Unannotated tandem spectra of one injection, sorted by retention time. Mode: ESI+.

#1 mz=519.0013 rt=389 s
516.8136=55% 516.5040=34% 507.9973=30%
507.4957=100% 498.4890=60% 498.2838=26%
480.4874=36% 378.8340=23% 277.1030=28%
248.1091=27% 245.2276=26% 163.1002=26%
101.0601=28% 87.0408=27%

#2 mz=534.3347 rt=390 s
534.3362=73% 532.7900=54% 532.3756=46%
531.3898=100% 513.9514=34% 479.2092=33%
460.4902=44% 417.8536=39% 373.8462=39%
348.1637=38% 271.1340=34% 190.7699=49%
189.0432=36% 163.0953=39%

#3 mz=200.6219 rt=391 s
198.1162=10% 193.1917=19% 182.9899=24%
174.0651=39% 167.0223=100% 149.0113=18%
131.0026=39% 123.1139=19% 118.9981=16%
109.1023=26%

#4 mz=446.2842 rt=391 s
446.2844=100% 444.2712=5% 443.7759=6%
443.3106=5% 405.0111=4% 350.1680=4%
291.0244=5% 267.2271=4% 254.1381=4%
213.2238=5% 205.1543=4% 188.0976=5%
133.0910=5% 117.0697=4%

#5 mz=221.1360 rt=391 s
211.2109=12% 200.9490=21% 200.1146=20%
199.1266=19% 198.1235=27% 192.8489=18%
191.9485=23% 189.1126=19% 167.0221=47%
164.9265=16% 155.9237=19% 149.0125=100%
131.0007=17% 90.9771=19%

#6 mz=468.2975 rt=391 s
468.2959=100% 466.7880=23% 466.2981=22%
465.7913=39% 465.2867=42% 438.8319=20%
372.1851=18% 362.3860=19% 360.8761=20%
340.4065=19% 283.1698=21% 234.0729=17%
208.1095=20% 177.1090=17%

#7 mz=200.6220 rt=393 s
181.0959=100% 176.9681=48% 168.0204=36%
149.0100=81%

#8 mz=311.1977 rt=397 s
311.1996=100% 309.1841=6% 308.9088=6%
291.1875=9% 289.6897=10% 289.1855=8%
289.1603=6% 263.0727=7% 251.0810=27%
235.0693=6% 231.0481=6% 204.0818=8%
183.0814=8% 135.1192=7%

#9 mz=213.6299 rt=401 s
202.1228=93% 193.1159=43% 189.9773=16%
189.0017=18% 184.1141=31% 167.0214=100%
163.1471=17% 149.0124=75% 131.0012=84%
121.0990=38% 109.0982=14% 101.0934=16%
97.0628=19% 93.0206=15%

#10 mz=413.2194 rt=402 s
413.2172=100% 395.1807=47% 386.2253=12%
385.2157=24% 367.2166=58% 333.2315=17%
329.2030=59% 315.2195=19% 311.1894=82%
298.1565=12% 293.1743=12% 263.1720=11%
253.1795=20% 217.0095=16%

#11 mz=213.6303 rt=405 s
211.1292=66% 210.9208=27% 202.1206=41%
193.1161=95% 188.1084=29% 171.1100=30%
168.0182=27% 167.0294=47% 149.1318=35%
149.0157=78% 135.1154=33% 131.0013=100%
123.1160=31% 111.0823=61%

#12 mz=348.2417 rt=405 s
348.2425=100% 333.0876=5% 330.2694=5%
330.2191=7% 329.2612=5% 329.1994=48%
311.2603=8% 311.1859=51% 293.1793=18%
290.8713=5% 237.2237=12% 231.1359=5%
223.0454=25% 219.2136=7%

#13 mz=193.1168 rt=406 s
193.1190=100% 175.1508=27% 174.9688=27%
167.0215=77% 156.9588=17% 149.0124=33%
134.9957=33% 131.0062=21% 97.0649=52%
82.8889=14%

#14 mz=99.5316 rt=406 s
97.0286=100% 91.1486=4% 90.5261=16%
90.4395=16% 88.5232=19% 88.0245=95%
82.8415=4% 79.0207=53%

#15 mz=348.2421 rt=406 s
348.2438=100% 330.2047=19% 329.1979=51%
320.9067=13% 311.2437=19% 311.1862=77%
293.1778=59% 245.1582=12% 223.0480=18%
219.2164=16% 193.1208=15% 135.1195=15%
112.0286=11% 109.1027=11%

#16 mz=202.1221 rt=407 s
186.0062=57% 169.1928=62% 157.0599=83%
149.0089=89% 114.9593=46% 109.1001=97%
97.0647=81% 85.1008=100%

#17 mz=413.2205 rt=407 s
402.3724=15% 389.8597=16% 386.9174=14%
386.2281=19% 385.2278=29% 368.0397=16%
329.1978=88% 319.3346=17% 312.1831=23%
311.1839=100% 293.1770=52% 281.2473=14%
263.1176=16% 249.1120=16%

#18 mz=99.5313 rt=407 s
97.0289=70% 96.0126=25% 94.0451=6%
91.1165=6% 88.0231=100%

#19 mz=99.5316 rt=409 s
97.0298=52% 89.0214=8% 88.0243=100%
79.0406=9% 79.0210=30% 78.9957=13%

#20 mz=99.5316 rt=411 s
97.0240=16% 88.0225=100% 79.0183=16%

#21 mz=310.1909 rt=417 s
310.1904=100% 304.1922=14% 303.1848=87%
291.1851=14% 285.1777=26% 284.2059=20%
277.1003=13% 254.8928=14% 248.9615=16%
229.2143=25% 206.0963=21% 187.0133=20%
175.0276=22% 169.1042=17%

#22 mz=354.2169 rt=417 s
354.2170=100% 345.0342=15% 337.2877=19%
337.2719=19% 303.1633=15% 284.2748=17%
283.2673=27% 263.2325=29% 235.1002=36%
213.0872=20% 204.0805=32% 182.0663=28%
123.1219=18% 107.0854=17%

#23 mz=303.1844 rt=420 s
303.1857=100% 293.0990=7% 286.2015=7%
285.1749=17% 285.1199=5% 280.0590=5%
267.8947=7% 267.1667=10% 251.1875=7%
244.9032=7% 243.0963=8% 227.0653=8%
221.1439=5% 177.0919=5%

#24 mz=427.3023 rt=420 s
427.3044=100% 393.2230=3% 391.3533=3%
381.2293=5% 373.0555=3% 348.3075=4%
347.3138=14% 344.2158=3% 343.2318=3%
325.2158=5% 314.3841=2% 307.2036=3%
151.0972=6% 132.0328=3%

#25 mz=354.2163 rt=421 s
354.2149=100% 350.8626=11% 347.2567=10%
334.1415=12% 308.9067=11% 301.1811=12%
293.1028=17% 283.2686=14% 263.2377=16%
253.0453=11% 235.0974=12% 179.1778=12%
160.0602=17% 109.0993=12%

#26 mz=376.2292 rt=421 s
376.2277=100% 365.7668=10% 335.2042=13%
323.1971=17% 317.2012=11% 316.8961=18%
294.8795=11% 242.0875=16% 227.1351=13%
219.0530=14% 183.1698=10% 182.0673=14%
145.0520=16% 89.0593=12%

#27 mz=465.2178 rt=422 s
465.2147=100% 416.0965=8% 404.8289=10%
403.2794=13% 385.2598=13% 374.8090=8%
320.8880=9% 311.2913=8% 287.1819=12%
271.1946=13% 269.1769=9% 245.8699=8%
178.9722=8% 143.0672=12%

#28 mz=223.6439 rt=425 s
212.1340=31% 203.1341=44% 192.1999=6%
191.9283=30% 185.0290=26% 174.9298=6%
167.0222=100% 152.1218=13% 151.8954=6%
149.0115=99% 131.0002=71% 95.0832=36%
89.1007=9%

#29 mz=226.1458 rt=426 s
224.1439=11% 222.2299=13% 212.1312=25%
206.9801=16% 206.9278=9% 201.9412=16%
172.0384=21% 167.0212=100% 149.0116=31%
135.1170=9% 134.9980=16% 131.0027=27%
123.1157=12% 116.9889=8%

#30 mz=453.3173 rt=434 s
453.3205=100% 445.7647=4% 434.8044=5%
384.1268=6% 364.2671=5% 331.2061=4%
283.2593=4% 273.1646=13% 264.2648=4%
233.0852=5% 228.9298=5% 190.0490=4%
166.0964=5% 133.0893=8%

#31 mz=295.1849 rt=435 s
295.1844=100% 283.2646=17% 281.1017=4%
278.9162=4% 273.1718=3% 263.0814=15%
248.9460=3% 237.0665=5% 233.0664=4%
189.0457=5% 183.0697=3% 176.0704=32%
175.0659=3% 167.0601=4%

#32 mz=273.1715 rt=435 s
273.1710=100% 264.0769=7% 263.0766=18%
254.0427=4% 251.1590=17% 242.9083=4%
237.0623=9% 221.1259=5% 219.0535=14%
193.0474=5% 175.0241=6% 163.0258=5%
154.0576=66% 141.0506=5%

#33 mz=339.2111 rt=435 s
339.2105=100% 307.1048=5% 283.2630=20%
263.0778=10% 225.0616=7% 220.0936=21%
212.0925=7% 211.0949=7% 199.0853=4%
167.0637=10% 154.0561=8% 152.0589=7%
145.0489=6% 95.0879=4%

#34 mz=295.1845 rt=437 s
295.1843=100% 284.2618=4% 283.2648=22%
264.0822=3% 263.0793=17% 237.0636=4%
219.0528=9% 194.9071=6% 177.0718=3%
176.0700=63% 167.0688=8% 163.0283=4%
119.0777=3% 109.1057=3%

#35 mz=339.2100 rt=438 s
339.2114=100% 337.2050=23% 328.6700=10%
327.1994=8% 317.2038=17% 299.1898=14%
283.2621=24% 233.0746=8% 220.0959=18%
211.0907=22% 189.0423=9% 163.0588=7%
123.0404=8% 87.0700=7%

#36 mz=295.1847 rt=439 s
295.1861=100% 293.1776=5% 289.1010=4%
283.2626=21% 278.1399=6% 263.0792=35%
261.0666=5% 237.0633=6% 220.0542=4%
219.0580=13% 176.0699=58% 167.0677=4%
163.0308=6% 147.0010=4%

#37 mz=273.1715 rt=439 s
273.1718=100% 270.2483=17% 267.0799=24%
263.0834=23% 247.0863=20% 243.0239=17%
233.9339=11% 231.1243=17% 213.0402=14%
208.8914=30% 193.0304=15% 183.0500=18%
154.0564=29%

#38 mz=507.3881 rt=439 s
505.3807=10% 499.0076=11% 463.2351=11%
445.3481=19% 437.2321=11% 377.9006=10%
357.3252=9% 341.9264=10% 284.2684=33%
283.2642=100% 273.9905=9% 269.2523=11%
175.1414=10% 87.0502=11%

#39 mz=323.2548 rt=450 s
323.2562=100% 321.1751=7% 313.2003=9%
307.1924=6% 287.1483=7% 256.1681=3%
256.0929=3% 249.8700=8% 207.0261=10%
109.0262=16%

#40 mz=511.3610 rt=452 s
511.3589=100% 509.3493=17% 508.8210=8%
507.5010=16% 498.9818=10% 490.1226=9%
480.4918=9% 451.4929=14% 393.2180=8%
356.1587=8% 251.0793=13% 229.9338=7%
223.9017=8% 90.0610=10%

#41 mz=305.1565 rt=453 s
305.1553=100% 303.0439=5% 271.8791=4%
245.0703=3% 95.0853=4%

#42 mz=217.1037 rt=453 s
217.1051=100% 206.0581=3% 200.0821=5%
187.1368=8% 185.0777=8% 175.0998=8%
157.0258=8% 149.0158=10% 131.0004=5%

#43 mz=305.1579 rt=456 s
305.1578=100% 303.2343=4% 303.2163=3%
303.1399=4% 302.8274=3% 298.2689=3%
292.0595=6% 286.2888=4% 275.2687=5%
263.8983=5% 258.2540=4% 219.1028=4%
186.1328=3% 171.0611=4%

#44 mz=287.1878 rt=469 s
287.1852=83% 285.1406=28% 251.9946=32%
246.9320=33% 245.0359=22% 240.9267=14%
240.9034=15% 237.0608=62% 222.9026=24%
200.9259=25% 175.9886=27% 154.0567=100%
149.0558=29% 132.0454=30%

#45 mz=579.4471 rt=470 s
579.4391=11% 312.2978=24% 311.2928=100%

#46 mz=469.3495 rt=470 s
469.3490=100% 467.3288=4% 467.2267=1%
464.8186=3% 462.1690=1% 424.3758=3%
423.3111=6% 412.3679=2% 406.2823=5%
405.8172=4% 370.8070=5% 340.2990=3%
270.2656=3% 151.1120=4%

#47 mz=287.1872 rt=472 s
287.1855=95% 265.1720=13% 264.0764=15%
263.0847=78% 240.9171=19% 237.0650=16%
164.0336=15% 159.0404=24% 157.0167=15%
154.0583=100% 153.0937=12% 149.0098=14%
109.1015=12% 80.9533=22%

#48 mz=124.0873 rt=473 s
124.0871=100% 124.0362=9% 123.0919=17%

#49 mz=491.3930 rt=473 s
488.8368=4% 473.3865=7% 439.8265=4%
429.6765=5% 402.0303=5% 385.4445=5%
385.3365=19% 341.1977=4% 312.2953=13%
311.3431=5% 311.2947=100% 304.8585=4%
233.9346=5% 89.0624=8%

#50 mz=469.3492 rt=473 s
469.3521=100% 466.3506=10% 448.8477=7%
434.8727=6% 430.1534=9% 427.3416=7%
414.2984=13% 375.7957=9% 365.2344=7%
355.2748=9% 228.0696=12% 201.0983=9%
197.1303=8% 187.1441=6%

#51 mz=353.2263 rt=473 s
353.2273=100% 335.3313=18% 331.3022=26%
312.1633=22% 311.2978=23% 309.1993=24%
296.8482=23% 220.1028=37% 219.0944=28%
203.1798=19% 181.0520=20% 155.1276=20%
154.0578=26% 145.0537=28%

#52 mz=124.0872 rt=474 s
124.0879=100% 124.0355=9% 123.0879=8%

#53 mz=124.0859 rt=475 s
124.4202=2% 124.1700=2% 124.0872=100%
124.0390=18% 123.0967=8%

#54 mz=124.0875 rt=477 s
124.0870=100% 124.0369=17% 123.5121=5%
123.1004=17%

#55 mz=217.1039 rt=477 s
217.1039=100% 200.9245=10% 193.9844=6%
174.9723=11% 172.0810=10%

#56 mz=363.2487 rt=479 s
363.2518=100% 359.7018=5% 337.2715=8%
300.8880=6% 292.8570=17% 251.1241=12%
226.9558=16% 224.0970=17%

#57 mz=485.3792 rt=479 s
485.3801=100% 483.3605=14% 481.7276=2%
441.2600=2% 438.7834=2% 436.7910=3%
411.1083=3% 410.8716=3% 390.8486=4%
378.2165=3% 343.0829=3% 283.2654=3%
258.9715=3%

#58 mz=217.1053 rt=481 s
217.1042=100% 177.0868=5%

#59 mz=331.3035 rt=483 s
331.3016=100% 329.2834=30% 329.1779=33%
313.2821=45% 312.3059=29% 295.2919=45%
293.9160=33% 291.8837=26% 275.2689=56%
257.2469=24% 232.1050=44% 218.8676=33%
111.1174=38% 109.0988=33%

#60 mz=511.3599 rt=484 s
511.3622=100% 509.3340=11% 467.7963=4%
399.2707=5% 382.8225=3% 379.1649=3%
365.8252=6% 352.2277=4% 350.9538=3%
350.8146=4% 346.7719=4% 158.9663=5%
120.0601=5% 83.0886=6%

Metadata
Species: Homo sapiens
Mass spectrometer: maXis
Method: C18 reverse phase, ESI positive, maXis
Clinical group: healthy
Material: facial skin swab
Extract: ethanol-water 1:1
Data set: Shiseido skin samples
